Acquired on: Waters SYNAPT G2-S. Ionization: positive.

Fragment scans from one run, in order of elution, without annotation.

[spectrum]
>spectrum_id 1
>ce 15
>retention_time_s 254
#mz,height
72.937,11
113.964,11
140.068,20
173.052,13
174.986,11
201.047,63
219.056,20
261.129,11
279.093,100
280.094,14

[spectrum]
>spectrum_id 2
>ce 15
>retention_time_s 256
#mz,height
72.937,10
84.960,9
140.068,20
173.051,11
174.986,11
201.046,67
219.057,26
261.129,11
279.092,100
280.095,17

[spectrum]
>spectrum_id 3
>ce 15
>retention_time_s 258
#mz,height
72.937,17
84.960,12
140.068,28
173.051,17
174.986,13
201.046,81
202.050,14
219.057,28
279.093,100
280.096,23

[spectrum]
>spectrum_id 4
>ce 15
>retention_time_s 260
#mz,height
72.937,16
113.963,11
140.068,20
173.051,12
201.046,66
202.050,10
219.057,29
261.133,11
279.092,100
280.096,18

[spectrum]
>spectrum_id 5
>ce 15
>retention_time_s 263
#mz,height
72.937,19
113.963,12
140.069,17
172.861,15
173.051,12
201.046,78
202.049,11
219.058,16
279.093,100
280.096,23

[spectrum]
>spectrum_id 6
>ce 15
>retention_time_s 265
#mz,height
72.937,11
91.054,9
113.963,16
140.068,24
156.973,9
172.862,15
201.047,91
219.057,24
279.092,100
280.095,24

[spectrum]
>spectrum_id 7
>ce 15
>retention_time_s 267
#mz,height
72.937,7
140.068,15
170.913,8
172.862,9
173.051,13
201.046,71
219.057,26
279.092,100
280.098,16
305.158,6

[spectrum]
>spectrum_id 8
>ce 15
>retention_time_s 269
#mz,height
72.937,9
140.068,22
172.861,9
173.051,11
201.046,69
203.936,10
219.056,22
279.092,100
280.095,22
305.158,10

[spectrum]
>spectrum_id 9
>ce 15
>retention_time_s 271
#mz,height
140.067,28
173.052,14
174.984,12
201.046,72
202.050,13
208.882,12
219.052,10
279.093,100
280.099,16
305.158,11

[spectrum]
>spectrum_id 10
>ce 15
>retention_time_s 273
#mz,height
72.937,17
140.068,20
173.052,12
174.985,12
201.046,88
202.050,11
219.056,31
279.092,100
280.095,15
305.155,38

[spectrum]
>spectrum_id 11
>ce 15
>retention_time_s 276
#mz,height
140.069,19
156.975,12
173.051,13
201.046,62
202.049,13
219.057,25
261.131,9
279.093,100
280.097,11
305.156,31

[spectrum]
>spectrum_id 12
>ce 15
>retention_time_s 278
#mz,height
72.937,10
140.068,21
173.052,12
174.986,12
201.046,75
219.056,28
279.092,100
280.096,26
305.155,20
347.171,10

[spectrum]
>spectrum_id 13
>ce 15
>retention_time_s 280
#mz,height
72.937,13
140.069,21
172.861,13
173.051,14
201.046,77
202.049,13
219.057,29
279.093,100
280.095,17
347.167,17

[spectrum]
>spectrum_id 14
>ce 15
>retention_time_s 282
#mz,height
72.937,11
131.974,9
140.068,21
173.051,12
174.985,8
201.046,62
202.049,13
219.058,24
279.092,100
280.095,16

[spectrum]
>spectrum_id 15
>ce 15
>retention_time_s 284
#mz,height
72.937,10
113.964,10
140.069,20
149.023,10
172.861,11
174.985,10
201.045,73
219.057,25
279.092,100
280.096,22

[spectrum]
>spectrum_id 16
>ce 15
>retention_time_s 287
#mz,height
72.937,11
113.964,11
140.068,19
170.914,7
173.051,12
201.046,58
202.048,9
219.057,22
279.092,100
280.096,18

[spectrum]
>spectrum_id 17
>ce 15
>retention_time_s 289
#mz,height
72.937,13
140.068,20
173.051,21
174.985,10
201.046,75
202.050,12
208.882,12
219.057,27
279.093,100
280.097,21

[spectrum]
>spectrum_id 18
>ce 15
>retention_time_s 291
#mz,height
72.937,12
97.008,10
140.068,22
173.050,11
174.984,10
201.046,78
219.057,29
279.093,100
280.097,22
349.182,10

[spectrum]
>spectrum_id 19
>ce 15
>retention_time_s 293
#mz,height
72.937,17
84.960,11
113.964,10
140.068,18
172.861,10
201.046,82
208.885,10
219.056,24
279.092,100
349.183,25

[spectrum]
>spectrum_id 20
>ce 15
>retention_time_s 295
#mz,height
72.937,10
84.960,10
140.068,22
172.862,10
174.986,11
201.046,61
219.056,26
279.092,100
280.094,15
349.182,50

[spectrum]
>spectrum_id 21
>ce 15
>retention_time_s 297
#mz,height
72.937,12
91.055,11
140.068,20
201.046,79
202.050,12
208.882,9
219.058,29
279.093,100
280.096,24
349.181,43

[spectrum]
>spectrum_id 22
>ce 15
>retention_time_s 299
#mz,height
72.937,10
140.067,25
173.052,14
201.046,88
202.048,10
215.126,9
219.057,28
279.092,100
280.096,17
349.183,26

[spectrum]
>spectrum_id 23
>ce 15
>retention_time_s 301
#mz,height
72.937,12
140.068,22
173.051,15
180.888,8
201.046,55
202.049,10
219.054,10
279.093,100
280.096,19
349.183,16

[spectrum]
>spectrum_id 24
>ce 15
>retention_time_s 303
#mz,height
72.937,13
84.960,13
140.068,19
173.052,14
201.046,76
202.050,14
219.056,22
279.092,100
280.096,19
349.181,18

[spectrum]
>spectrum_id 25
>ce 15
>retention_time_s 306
#mz,height
72.937,14
113.963,15
131.973,13
140.069,18
156.974,10
201.046,58
219.057,18
279.093,100
280.097,17
349.181,11

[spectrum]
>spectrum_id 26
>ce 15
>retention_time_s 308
#mz,height
84.960,13
113.963,11
140.068,22
173.050,13
201.046,68
215.125,13
219.056,27
279.093,100
280.091,11
280.100,14

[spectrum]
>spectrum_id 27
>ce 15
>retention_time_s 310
#mz,height
113.964,11
140.069,21
173.051,17
174.986,12
201.045,77
215.126,17
219.057,21
279.093,100
280.094,10
349.183,10

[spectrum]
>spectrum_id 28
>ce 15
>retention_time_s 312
#mz,height
72.937,18
140.069,18
173.051,13
174.984,15
201.046,79
215.125,16
219.057,23
279.092,100
280.097,22
393.208,52

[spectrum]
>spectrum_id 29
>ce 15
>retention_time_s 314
#mz,height
140.067,11
173.051,15
201.046,75
215.125,15
219.056,21
279.093,78
393.209,100
394.211,21
409.181,15
435.219,10

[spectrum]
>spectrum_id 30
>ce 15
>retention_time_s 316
#mz,height
113.964,17
140.068,26
173.051,15
174.985,17
201.046,66
215.124,14
279.092,100
280.095,22
393.208,50
435.219,18

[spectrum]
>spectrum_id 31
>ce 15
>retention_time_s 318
#mz,height
72.938,14
140.068,29
173.052,12
201.046,69
219.056,30
279.093,100
280.096,19
375.212,9
393.210,20
435.218,13

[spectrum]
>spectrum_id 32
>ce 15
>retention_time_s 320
#mz,height
129.069,12
140.069,19
173.051,21
174.985,11
201.046,67
202.049,13
219.058,21
279.093,100
280.096,19
393.210,13

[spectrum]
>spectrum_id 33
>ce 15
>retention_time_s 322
#mz,height
72.937,9
140.068,20
173.050,9
180.890,8
201.046,78
202.050,11
219.057,26
279.092,100
280.094,21
393.208,10

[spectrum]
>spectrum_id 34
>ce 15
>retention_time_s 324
#mz,height
72.937,12
84.960,12
131.975,12
140.069,10
173.052,9
201.046,72
202.050,13
219.056,21
279.092,100
280.099,9

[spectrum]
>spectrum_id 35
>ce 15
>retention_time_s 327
#mz,height
72.937,11
140.068,20
173.051,10
174.985,9
201.046,58
202.050,13
219.056,21
279.093,100
280.096,21
437.234,13

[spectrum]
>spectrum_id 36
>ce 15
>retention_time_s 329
#mz,height
72.937,12
140.068,14
201.047,57
219.058,16
279.093,82
280.097,12
437.235,100
438.242,21
453.213,11
479.244,11

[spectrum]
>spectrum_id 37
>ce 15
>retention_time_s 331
#mz,height
72.937,11
140.068,20
201.046,70
219.056,22
279.093,90
280.097,16
437.235,100
438.235,19
453.208,24
479.245,14

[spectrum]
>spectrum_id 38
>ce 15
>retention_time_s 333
#mz,height
140.069,26
173.052,16
201.046,71
219.056,22
279.092,100
280.096,18
375.210,13
389.139,13
437.237,37
497.251,12

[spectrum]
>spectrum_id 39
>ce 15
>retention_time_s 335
#mz,height
72.937,10
140.068,13
173.052,9
174.985,12
201.046,64
219.057,24
279.092,100
280.097,16
375.212,13
437.235,21

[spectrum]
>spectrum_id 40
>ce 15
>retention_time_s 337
#mz,height
140.068,18
173.051,16
185.097,10
201.046,72
202.049,19
215.127,12
219.057,31
279.092,100
280.097,14
437.238,22

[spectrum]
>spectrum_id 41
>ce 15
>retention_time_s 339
#mz,height
84.959,12
140.069,28
172.862,12
174.986,13
201.046,71
219.056,23
279.092,100
280.096,17
375.213,11
437.233,14

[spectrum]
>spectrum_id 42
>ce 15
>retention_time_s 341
#mz,height
128.063,14
140.069,24
172.863,13
173.051,14
174.985,13
201.046,93
219.056,27
279.092,100
375.213,16
523.269,14

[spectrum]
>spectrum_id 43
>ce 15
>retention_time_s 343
#mz,height
133.087,15
140.067,15
201.046,59
219.056,19
279.093,85
280.096,15
481.261,100
482.263,20
497.235,18
541.283,17

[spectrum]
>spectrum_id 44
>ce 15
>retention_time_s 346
#mz,height
113.963,15
140.068,20
201.046,72
219.057,30
279.093,100
280.096,20
375.210,16
481.260,93
482.266,19
497.235,18

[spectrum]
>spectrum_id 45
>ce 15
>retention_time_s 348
#mz,height
140.068,15
173.051,11
185.095,11
201.046,69
219.057,18
279.093,100
280.096,20
317.209,12
375.214,13
481.260,34

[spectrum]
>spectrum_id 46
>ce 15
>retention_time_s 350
#mz,height
140.068,13
174.985,12
185.096,15
201.046,69
219.057,16
279.092,100
280.096,19
299.200,14
375.213,16
481.264,19

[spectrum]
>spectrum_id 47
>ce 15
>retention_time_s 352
#mz,height
140.069,22
174.985,13
201.046,68
219.057,18
279.092,100
280.096,16
299.201,14
375.214,17
389.138,16
481.254,11

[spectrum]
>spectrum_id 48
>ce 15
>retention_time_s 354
#mz,height
72.937,14
140.068,26
173.051,12
185.096,14
201.046,70
219.057,21
279.092,100
280.095,20
317.209,16
481.264,11

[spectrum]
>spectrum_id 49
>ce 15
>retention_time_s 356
#mz,height
89.060,15
133.086,19
140.069,24
201.046,60
219.057,23
279.093,99
280.096,18
299.200,17
525.287,100
541.260,29

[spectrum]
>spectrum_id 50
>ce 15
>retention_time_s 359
#mz,height
89.059,13
140.068,12
201.046,50
219.057,19
279.092,60
299.200,13
375.213,16
525.286,100
526.290,28
541.259,18

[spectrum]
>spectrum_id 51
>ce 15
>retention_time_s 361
#mz,height
72.937,18
140.068,20
201.047,74
219.057,30
279.092,100
299.201,16
317.210,20
375.212,29
525.287,77
526.292,16

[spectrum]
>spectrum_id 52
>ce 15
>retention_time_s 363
#mz,height
140.070,18
185.096,14
201.047,67
219.057,28
279.093,100
299.200,15
317.209,19
375.214,24
389.141,15
525.287,31

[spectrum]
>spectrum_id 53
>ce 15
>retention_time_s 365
#mz,height
140.068,23
173.051,16
185.096,16
201.045,83
219.057,30
279.093,100
317.209,23
375.213,32
389.139,17
525.285,16

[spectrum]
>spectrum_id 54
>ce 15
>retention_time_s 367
#mz,height
185.096,20
201.046,50
279.092,91
280.096,20
299.199,20
317.212,19
375.213,23
569.314,100
570.316,31
585.287,20

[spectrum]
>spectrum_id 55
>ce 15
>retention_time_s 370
#mz,height
185.095,14
201.046,52
279.093,63
299.198,14
317.212,15
375.213,22
451.250,23
569.313,100
570.315,27
585.286,30

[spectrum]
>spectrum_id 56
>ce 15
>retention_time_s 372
#mz,height
185.097,21
201.046,87
219.056,27
279.093,100
299.200,25
317.210,23
375.214,35
389.138,26
451.247,19
569.313,67

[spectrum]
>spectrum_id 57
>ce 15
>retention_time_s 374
#mz,height
185.095,47
201.046,100
219.056,28
279.092,91
280.096,22
299.200,31
317.210,35
375.214,47
389.139,28
569.316,34

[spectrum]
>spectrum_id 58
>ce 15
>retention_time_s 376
#mz,height
185.095,28
201.046,57
279.092,76
280.096,20
299.200,20
317.210,22
375.213,40
613.339,100
629.313,23
673.359,23

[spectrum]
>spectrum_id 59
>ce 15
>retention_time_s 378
#mz,height
185.096,24
201.046,45
279.092,58
299.201,24
317.212,20
375.214,38
389.140,28
613.339,100
614.341,26
629.312,31

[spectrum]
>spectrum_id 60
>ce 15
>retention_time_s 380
#mz,height
185.096,49
201.046,88
229.141,57
279.093,100
299.200,52
317.211,48
375.214,81
389.140,39
495.276,71
613.338,56
